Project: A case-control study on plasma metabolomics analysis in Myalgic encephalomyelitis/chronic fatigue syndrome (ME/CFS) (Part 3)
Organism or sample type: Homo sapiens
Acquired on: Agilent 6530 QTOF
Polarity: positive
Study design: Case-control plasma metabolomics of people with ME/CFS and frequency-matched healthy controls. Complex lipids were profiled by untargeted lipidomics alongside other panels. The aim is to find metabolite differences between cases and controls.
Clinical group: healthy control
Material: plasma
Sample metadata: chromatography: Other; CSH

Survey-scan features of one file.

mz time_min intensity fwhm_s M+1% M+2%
153.137 5.49 3.2e3 7 - -
151.095 5.49 3.2e3 6 - -
135.084 5.50 6.6e3 328 - -
350.253 5.50 3.8e3 7 - -
887.445 5.50 3.1e3 3 - -
283.258 5.50 3.0e3 6 - -
1469.128 5.50 2.7e3 4 - -
654.604 5.50 2.4e3 2 - -
547.926 5.50 7.0e3 9 - -
885.450 5.50 4.5e3 5 - -
1506.160 5.50 3.6e3 7 - -
239.149 5.50 3.4e3 14 - -
701.531 5.50 3.3e3 6 - -
1492.173 5.50 2.9e3 4 63 -
1556.140 5.51 5.2e3 4 - -
352.248 5.51 4.3e3 17 - -
464.374 5.51 3.6e3 10 - -
272.258 5.51 3.2e3 8 - -
1552.159 5.51 2.5e3 5 - -
1507.137 5.51 2.3e3 2 - -
1074.847 5.52 3.8e3 5 75 -
1510.112 5.52 2.8e3 9 - -
1530.176 5.53 1.1e4 4 84 62
700.527 5.53 9.4e3 5 - -
1555.169 5.53 7.5e3 7 68 -
1528.160 5.53 7.0e3 5 92 -
552.438 5.53 2.7e3 4 - -
1517.187 5.54 8.3e3 4 116 86
1645.030 5.54 7.9e3 4 119 -
783.071 5.54 6.2e3 5 - -
779.599 5.54 5.6e3 8 - -
877.673 5.54 3.9e3 6 - -
1540.166 5.54 3.8e3 6 99 -
275.275 5.54 3.6e3 8 - -
1373.782 5.54 3.1e3 2 83 -
756.589 5.55 7.9e3 10 - -
1558.162 5.55 5.2e3 6 113 62
1262.393 5.55 4.2e3 5 73 72
1516.147 5.55 3.2e3 5 - -
1531.643 5.55 3.1e3 3 - -
592.946 5.55 2.4e3 8 - -
862.634 5.55 2.3e3 13 - -
781.612 5.55 8.8e3 3 - -
1554.170 5.55 6.8e3 7 - -
726.544 5.55 6.6e3 10 53 -
1162.348 5.55 4.5e3 3 162 -
898.480 5.55 3.6e3 3 60 -
805.606 5.55 2.4e3 12 - -
930.603 5.56 8.6e3 5 48 -
828.609 5.56 5.1e3 5 72 35
1567.192 5.56 4.1e3 2 - -
805.622 5.56 4.1e3 5 - -
206.094 5.56 4.0e3 4 - -
1552.134 5.56 3.8e3 5 88 -
772.080 5.56 3.7e3 4 - -
1282.455 5.56 3.5e3 5 74 -
843.524 5.56 3.2e3 2 - -
151.095 5.56 3.0e3 5 - -
766.585 5.56 2.9e3 5 - -
878.685 5.56 2.6e3 7 - -
1568.175 5.57 6.9e3 6 93 -
1187.360 5.57 4.5e3 3 152 -
566.936 5.57 3.3e3 4 - -
1217.338 5.57 2.6e3 3 - -
1556.655 5.57 2.6e3 3 171 -
1588.161 5.57 2.5e3 5 72 -
390.281 5.58 2.4e3 12 - -
807.575 5.59 6.8e3 5 111 -
1212.866 5.59 5.7e3 4 97 -
682.545 5.59 4.2e3 3 45 -
1608.180 5.59 3.9e3 9 - -
1602.142 5.59 3.7e3 3 87 -
1583.149 5.59 3.4e3 5 - -
747.580 5.59 3.1e3 3 - -
773.590 5.59 3.0e3 5 - -
1581.653 5.59 2.9e3 2 155 -
1642.173 5.60 7.6e3 4 119 79
1695.043 5.60 5.2e3 6 119 -
1575.184 5.60 4.3e3 4 - -
1561.144 5.60 3.2e3 13 - -
654.600 5.60 2.9e3 6 - -
924.015 5.60 2.9e3 16 - -
1684.160 5.60 8.4e3 4 118 65
1237.877 5.60 4.0e3 3 38 -
1610.161 5.60 3.4e3 9 - -
848.573 5.60 3.4e3 5 53 -
518.885 5.60 2.8e3 22 - -
1580.188 5.61 7.5e3 12 79 -
869.653 5.61 6.8e3 6 42 -
833.083 5.61 4.2e3 4 - -
948.497 5.61 3.2e3 5 - -
927.694 5.61 3.1e3 4 70 -
153.135 5.61 2.9e3 4 - -
544.921 5.61 2.5e3 47 - -
695.145 5.62 4.2e3 5 - -
1607.186 5.62 4.1e3 8 - -
606.974 5.62 3.0e3 26 - -
152.047 5.62 2.3e3 3 - -
858.597 5.63 6.4e3 5 47 -
275.277 5.63 3.9e3 21 - -
1312.406 5.63 3.7e3 4 93 -
916.555 5.63 3.2e3 4 - -
854.624 5.63 2.9e3 5 - -
846.634 5.63 2.8e3 5 - -
748.035 5.63 2.7e3 11 - -
742.582 5.63 2.5e3 4 - -
581.555 5.63 2.3e3 3 - -
1125.861 5.63 2.3e3 4 - -
868.648 5.64 9.9e3 5 - -
538.518 5.64 8.2e3 4 56 -
214.194 5.64 5.4e3 13 - -
1314.412 5.64 4.7e3 3 53 -
938.617 5.64 3.1e3 4 - -
935.472 5.64 3.0e3 2 - -
950.501 5.64 2.9e3 3 - -
303.307 5.64 4.2e3 42 - -
625.620 5.64 3.9e3 3 52 -
218.123 5.64 3.3e3 11 - -
533.906 5.64 3.2e3 6 - -
998.288 5.64 2.7e3 4 92 82
821.087 5.64 2.7e3 3 - -
906.607 5.65 5.4e3 6 43 -
228.206 5.65 4.4e3 4 - -
1625.209 5.65 4.4e3 4 52 -
1556.192 5.65 4.4e3 8 83 68
242.118 5.65 3.6e3 4 - -
831.633 5.65 3.0e3 9 - -
1618.172 5.66 5.1e3 9 118 -
523.601 5.67 6.4e3 6 - -
195.123 5.67 5.7e3 8 - -
1660.159 5.67 5.5e3 7 137 76
230.140 5.67 4.6e3 19 - -
1604.190 5.67 4.4e3 11 - -
893.552 5.67 3.8e3 12 43 -
1213.878 5.67 3.6e3 4 83 -
352.248 5.67 3.5e3 11 - -
258.099 5.67 3.5e3 13 - -
521.888 5.67 2.9e3 14 - -
1663.144 5.67 2.4e3 2 - -
748.586 5.68 1.0e4 6 46 -
1582.199 5.68 6.7e3 8 109 -
1606.195 5.68 4.6e3 8 - -
1290.413 5.68 4.5e3 3 - -
1611.157 5.68 3.2e3 5 - -
1534.168 5.68 3.0e3 5 - -
239.150 5.68 3.0e3 7 - -
1409.817 5.68 2.7e3 6 - -
728.583 5.68 2.6e3 3 - -
927.509 5.68 2.4e3 3 - -
1260.831 5.69 2.9e3 5 88 -
805.572 5.69 2.6e3 4 - -
1232.352 5.69 2.5e3 4 - -
868.542 5.69 9.2e3 7 - -
1594.672 5.69 5.9e3 5 81 -
798.095 5.69 4.4e3 4 - -
1203.379 5.69 3.4e3 4 - -
904.696 5.69 2.9e3 6 - -
1309.471 5.69 2.9e3 5 - -
1652.123 5.70 3.8e3 5 135 -
1409.308 5.70 3.3e3 4 - -
1201.374 5.71 1.0e4 5 135 -
1583.676 5.71 6.9e3 4 87 38
1585.178 5.71 5.6e3 4 35 -
1652.136 5.71 3.6e3 5 142 -
242.127 5.71 3.0e3 4 - -
1298.442 5.71 2.9e3 5 - -
1259.335 5.71 2.6e3 4 125 -
1623.653 5.71 2.5e3 4 - -
1289.814 5.71 2.5e3 4 - -
1535.173 5.71 2.4e3 5 - -
272.263 5.71 2.4e3 3 - -
824.567 5.72 5.4e3 5 61 -
869.545 5.72 4.8e3 8 43 -
1308.470 5.72 4.7e3 5 - -
925.499 5.72 3.4e3 9 - -
1230.352 5.72 3.3e3 4 159 -
582.508 5.72 3.0e3 5 - -
1577.198 5.73 7.2e3 5 - -
903.691 5.73 5.0e3 7 - -
228.104 5.73 3.0e3 3 - -
738.547 5.73 2.4e3 5 - -
806.581 5.73 2.4e3 5 - -
770.582 5.74 7.1e3 4 - -
1554.150 5.74 5.4e3 3 105 -
834.603 5.74 5.2e3 4 - -
206.092 5.74 3.4e3 8 - -
200.078 5.74 3.3e3 9 - -
1417.819 5.74 3.1e3 6 - -
214.090 5.74 2.5e3 4 - -
1404.311 5.74 2.4e3 5 103 -
308.208 5.74 2.3e3 2 - -
1100.862 5.74 4.2e3 10 78 40
1504.163 5.74 4.0e3 3 104 52
924.017 5.74 3.0e3 31 - -
927.502 5.74 2.4e3 3 72 -
1412.306 5.74 2.4e3 6 166 -
924.499 5.75 5.6e3 10 - -
1504.147 5.75 4.1e3 4 103 -
592.956 5.75 3.0e3 3 - -
1561.187 5.75 2.7e3 4 57 -
